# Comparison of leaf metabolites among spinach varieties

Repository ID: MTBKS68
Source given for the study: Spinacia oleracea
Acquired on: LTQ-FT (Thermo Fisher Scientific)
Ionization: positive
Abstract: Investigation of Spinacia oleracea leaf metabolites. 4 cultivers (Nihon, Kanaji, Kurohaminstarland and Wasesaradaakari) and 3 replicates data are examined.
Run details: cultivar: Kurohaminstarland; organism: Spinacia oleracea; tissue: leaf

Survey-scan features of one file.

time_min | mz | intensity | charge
24.33 | 649.234 | 6.8e3 | -
24.36 | 262.054 | 2.8e4 | -
24.36 | 142.097 | 2.5e4 | -
24.36 | 394.333 | 1.5e4 | -
24.39 | 1062.235 | 3.8e4 | -
24.39 | 522.607 | 1.5e4 | -
24.39 | 174.370 | 1.4e4 | -
24.42 | 1045.151 | 5.3e4 | 1
24.42 | 379.038 | 3.6e4 | -
24.42 | 1131.380 | 2.7e4 | -
24.42 | 1045.262 | 1.5e4 | -
24.44 | 261.550 | 5.3e4 | 2
24.44 | 261.557 | 4.3e4 | 2
24.44 | 262.058 | 1.5e4 | -
24.44 | 174.368 | 9.6e3 | -
24.44 | 378.045 | 9.5e3 | -
24.47 | 236.184 | 3.8e4 | -
24.47 | 803.634 | 2.1e4 | -
24.47 | 224.185 | 1.9e4 | -
24.47 | 174.371 | 1.8e4 | -
24.47 | 261.547 | 1.2e4 | -
24.50 | 523.080 | 2.1e4 | -
24.50 | 174.369 | 1.3e4 | -
24.55 | 249.206 | 1.7e4 | -
24.55 | 1071.968 | 1.3e4 | -
24.58 | 363.084 | 1.0e4 | -
24.63 | 469.353 | 1.0e4 | -
24.66 | 451.163 | 5.0e4 | -
24.66 | 266.232 | 4.6e4 | -
24.69 | 377.041 | 3.7e4 | -
24.69 | 811.918 | 2.0e4 | -
24.72 | 677.281 | 1.9e4 | -
24.72 | 633.715 | 1.3e4 | -
24.72 | 198.185 | 1.1e4 | -
24.76 | 649.233 | 3.1e4 | -
24.76 | 142.097 | 2.6e4 | -
24.76 | 666.260 | 2.4e4 | -
24.76 | 188.017 | 6.2e3 | -
24.76 | 267.236 | 5.0e3 | -
24.79 | 669.165 | 3.8e4 | -
